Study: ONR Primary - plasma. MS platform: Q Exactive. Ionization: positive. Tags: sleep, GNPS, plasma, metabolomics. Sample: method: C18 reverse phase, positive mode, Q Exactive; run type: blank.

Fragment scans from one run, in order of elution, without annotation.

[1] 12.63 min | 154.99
masses: [72.9375,74.0967,81.9950,83.0479,90.0008,90.9477,91.0006,91.9640,98.0083,99.0060,100.0060,102.0108,110.0127,111.0117,113.0168,113.9638,114.0165,114.0911,116.9720,119.9574,120.9648,126.0659,130.0635,131.9745,137.9681,142.9734,143.9809,154.9904]
heights: [0.26,0.06,0.05,0.16,1.00,0.04,0.47,0.06,0.06,0.43,0.12,0.10,0.04,0.12,0.91,0.47,0.45,0.06,0.06,0.23,0.10,0.05,0.06,0.17,0.05,0.12,0.05,0.16]

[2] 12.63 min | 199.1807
masses: [74.0967,74.9378,100.0757,115.9642,117.9595,133.9748,135.9703,156.9906,158.1539,158.9859,199.1803]
heights: [0.75,0.03,0.26,1.00,0.35,0.23,0.11,0.21,0.19,0.14,0.21]

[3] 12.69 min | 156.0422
masses: [72.9374,73.0766,73.9538,74.0967,74.9379,84.0036,91.0006,91.9639,92.9481,100.0058,103.0109,112.0526,113.9637,114.0166,114.0913,115.9642,116.9719,121.9571,130.0631,131.9739,132.9906,133.9747,138.9793,156.0422]
heights: [0.07,0.03,0.04,0.12,0.19,0.02,0.16,0.06,0.02,0.04,0.02,0.02,0.08,0.14,0.03,0.54,0.02,0.02,0.13,0.03,0.08,0.14,0.02,1.00]

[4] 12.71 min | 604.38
masses: [87.0443,115.9639,121.0647,163.0755,177.1273,178.1303,207.1020,208.1052,263.1642,299.8706,328.8977,519.0518]
heights: [0.32,0.19,0.23,0.05,1.00,0.07,0.50,0.06,0.40,0.05,0.04,0.05]

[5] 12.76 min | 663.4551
masses: [57.0704,59.0498,115.9641,327.0789,383.1415,396.7293,439.2041,495.2664,496.2720,551.3297,607.3912]
heights: [0.25,0.09,0.06,0.33,0.33,0.06,0.52,1.00,0.12,0.36,0.11]

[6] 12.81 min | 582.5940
masses: [51.0046,51.9427,97.9007,115.9643,120.8429,177.0808,181.7925,281.2950,282.2789,283.2836,299.3047,440.2247,537.5368,571.0515]
heights: [0.03,0.03,0.04,0.08,0.04,0.04,0.04,0.29,1.00,0.06,0.21,0.06,0.04,0.05]

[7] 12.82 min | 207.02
masses: [115.9641,116.9727,129.9797,133.9747,156.9908,165.9911,184.0016,207.0177]
heights: [1.00,0.04,0.03,0.22,0.22,0.07,0.10,0.05]

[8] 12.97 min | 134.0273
masses: [80.9958,83.0478,89.0020,90.0007,91.0006,97.0085,98.0073,99.0060,100.0058,101.0109,102.0105,112.0179,113.0167,114.0165,117.9596,118.9601,118.9675,119.9572,120.9652,121.9568]
heights: [0.05,0.07,0.32,1.00,0.35,0.08,0.14,0.43,0.16,0.31,0.06,0.10,0.52,0.10,0.09,0.04,0.06,0.19,0.06,0.06]

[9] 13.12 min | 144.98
masses: [62.9295,103.9556,121.9662,131.9617,144.9822]
heights: [0.19,0.18,1.00,0.02,0.15]

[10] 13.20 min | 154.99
masses: [72.9375,73.0761,73.9537,74.0967,83.0480,90.0007,90.9477,91.0006,99.0060,100.0057,102.0104,111.0117,112.0112,113.0167,113.9638,114.0164,114.0912,116.9719,119.9568,120.9646,121.9562,126.0667,130.0630,131.9743,137.9677,139.9877,144.9725,154.9904]
heights: [0.21,0.04,0.04,0.15,0.12,0.88,0.05,0.40,0.36,0.18,0.13,0.21,0.04,1.00,0.41,0.43,0.05,0.03,0.16,0.06,0.05,0.03,0.09,0.11,0.10,0.04,0.04,0.14]

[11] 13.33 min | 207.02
masses: [115.9641,116.9725,129.9798,133.9746,138.9799,156.9907,165.9910,184.0016,207.0176]
heights: [1.00,0.05,0.03,0.21,0.02,0.21,0.06,0.09,0.06]

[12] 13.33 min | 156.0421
masses: [72.9374,73.9538,74.0967,74.9378,91.0006,91.9640,92.9480,96.9684,100.0057,112.0522,113.9637,114.0164,115.9641,116.9715,124.0840,130.0628,131.9743,132.9904,133.9746,156.0421]
heights: [0.07,0.03,0.15,0.17,0.13,0.01,0.03,0.02,0.07,0.03,0.07,0.14,0.55,0.04,0.02,0.13,0.02,0.03,0.08,1.00]

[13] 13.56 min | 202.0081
masses: [50.0117,98.9616,111.9679,114.9563,115.9642,116.9718,117.9595,119.9572,132.9668,135.9698,158.9860,161.0818,178.9595,199.9898]
heights: [0.02,0.03,0.03,0.43,0.05,0.13,1.00,0.12,0.20,0.29,0.28,0.04,0.27,0.03]

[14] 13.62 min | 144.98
masses: [62.9294,103.9555,121.9660,131.9616,144.9821]
heights: [0.21,0.21,1.00,0.03,0.14]

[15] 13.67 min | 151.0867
masses: [68.0498,78.9990,87.0041,88.0043,95.0121,97.0095,109.0760,110.0199,110.0601,110.0715,111.0202,115.9640,116.9719,120.0255,123.0915,133.9745,138.9800,139.9879,151.0866]
heights: [0.05,0.07,0.04,1.00,0.05,0.32,0.04,0.02,0.03,0.02,1.00,0.15,0.03,0.03,0.02,0.10,0.09,0.02,0.23]

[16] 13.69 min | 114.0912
masses: [55.0182,56.0499,57.0340,58.0656,59.0496,59.0608,60.0448,68.0498,69.0450,69.0700,70.0290,70.0654,72.0446,72.0811,73.0763,74.0477,74.0603,74.0967,79.0545,81.0575,83.0605,86.0601,86.0965,95.0606,96.0443,96.0808,97.0648,114.0914]
heights: [0.03,0.02,0.04,0.08,0.02,0.02,0.02,0.04,0.08,0.03,0.02,0.08,0.11,0.15,0.02,0.02,0.06,0.02,0.05,0.03,0.02,0.21,0.03,0.04,0.04,0.27,0.02,1.00]

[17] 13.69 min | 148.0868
masses: [64.9276,105.9537,107.0603,108.0556,108.0677,121.0760,123.9643,124.9680,137.9799,148.0868]
heights: [0.34,0.11,0.05,0.10,0.03,0.02,1.00,0.17,0.04,0.92]

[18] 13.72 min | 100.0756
masses: [55.0547,56.0500,57.0452,58.0656,59.0608,60.0448,72.0446,72.0810,82.0652,83.0241,100.0756]
heights: [0.02,0.03,0.06,0.53,0.23,1.00,0.04,0.04,0.20,0.08,0.82]

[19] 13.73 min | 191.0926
masses: [83.0605,107.0604,108.0558,109.0397,109.0760,110.0712,121.0760,122.0711,125.0709,147.0913,148.0868,149.0707,149.0822,149.1071,150.0661,150.0773,150.1026,151.0614,151.0863,163.0974,164.0815,164.0933,164.1177,172.0865,173.0822,174.0655,174.1025,191.0927]
heights: [0.02,0.05,0.04,0.04,0.02,0.02,0.03,0.02,0.02,0.02,0.13,0.06,0.16,0.04,0.12,0.07,0.08,0.02,0.02,0.04,0.02,0.02,0.02,0.02,0.04,0.03,0.02,1.00]

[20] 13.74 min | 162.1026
masses: [80.0496,81.0451,93.0447,94.0650,96.0444,119.0603,120.0557,120.0807,121.0396,121.0759,122.0711,122.0837,123.0789,123.0872,134.0708,134.0961,135.0553,135.0663,135.0915,136.0502,136.0867,144.0555,145.0758,146.0711,147.0788,162.1025]
heights: [0.01,0.01,0.01,0.01,0.01,0.05,0.02,0.01,0.01,0.05,0.26,0.26,0.01,0.01,0.02,0.01,0.01,0.02,0.04,0.01,0.01,0.01,0.02,0.01,0.01,1.00]

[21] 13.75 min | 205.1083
masses: [72.9373,90.9477,113.9637,127.9793,131.9742,154.9902,162.1026,163.0857,163.0972,164.0811,164.0929,177.1140,205.1069]
heights: [0.07,0.02,1.00,0.03,0.30,0.30,0.02,0.03,0.12,0.05,0.03,0.02,0.12]

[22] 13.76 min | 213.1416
masses: [88.0758,90.9032,121.9565,129.0479,130.9328,131.0273,131.9298,145.0427,148.9434,149.9404,163.9564,167.9507,171.9602,172.0867,172.9563,173.0830,179.0998,186.1029,195.1312,197.1102,213.1435]
heights: [0.03,0.15,0.03,0.23,0.05,0.06,0.71,0.32,0.05,1.00,0.03,0.04,0.02,0.07,0.45,0.07,0.05,0.03,0.19,0.09,0.90]

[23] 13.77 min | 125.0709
masses: [56.0500,83.0605,84.0445,85.0476,97.0759,125.0710]
heights: [0.01,0.02,0.37,0.01,0.01,1.00]

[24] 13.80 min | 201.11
masses: [62.9300,123.0788,150.9752,155.9748,159.0913,159.9922,160.0871,161.0690,161.0943,173.9910,174.1024,175.0979,177.9575,178.0035,179.0066,184.0870,192.0189]
heights: [0.03,0.04,0.14,0.03,0.03,0.02,0.06,0.02,0.05,0.03,0.03,0.05,0.03,1.00,0.15,0.02,0.04]

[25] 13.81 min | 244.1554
masses: [62.9295,107.9666,121.9660,123.0915,139.9766,144.9830,148.9773,150.9754,161.9975,162.9926,164.9910,179.0067,185.0140,186.0086,186.1028,194.0063,195.0014,202.1339,203.0060,203.0238,204.0019,218.0179,221.0170,221.0351,222.0155,225.1418,231.0117,244.1544]
heights: [0.05,0.05,0.08,0.07,0.05,0.06,0.09,0.08,0.11,1.00,0.05,0.06,0.05,0.89,0.05,0.05,0.23,0.06,0.08,0.15,0.04,0.06,1.00,0.81,0.09,0.05,0.09,0.25]

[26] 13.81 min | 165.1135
masses: [59.0608,66.0341,83.0605,84.0637,107.0603,123.0916,123.9643,124.0869,125.0710,125.0821,140.9907,141.9749,142.9669,147.0916,148.0868,149.0822,165.1136]
heights: [0.07,0.05,0.83,0.02,0.05,0.09,0.04,0.59,0.07,0.18,0.02,0.11,0.08,0.09,0.65,0.05,1.00]

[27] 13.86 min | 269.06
masses: [57.0694,60.0439,62.9286,69.0692,83.0845,90.9755,97.1001,103.9554,121.9661,138.9916,144.9822,145.9771,162.9928,177.0086,186.0090,191.0245,204.0190,205.0154,206.0162,226.2530,227.0363,228.0309,229.0352,245.0486,246.0421,247.0481,256.0370,269.0577]
heights: [0.02,0.03,0.06,0.04,0.04,0.06,0.02,0.09,0.60,0.02,0.14,0.04,0.07,0.04,0.04,0.06,0.07,0.35,0.03,0.06,0.11,1.00,0.09,0.03,0.28,0.03,0.04,0.39]

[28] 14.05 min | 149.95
masses: [67.9352,77.0013,77.9989,86.0064,87.0041,94.0119,96.0093,98.0134,105.9629,107.9597,109.0224,109.0760,109.9588,110.0200,110.0838,111.9682,113.9636,128.0190,129.9789,131.9742,140.9512]
heights: [0.05,0.03,0.24,0.13,1.00,0.06,0.06,0.05,0.06,0.05,0.07,0.03,0.05,0.53,0.03,0.04,0.27,0.02,0.02,0.12,0.04]

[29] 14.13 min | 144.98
masses: [62.9294,103.9555,121.9660,122.0191,131.9616,144.9820]
heights: [0.22,0.19,1.00,0.03,0.03,0.13]
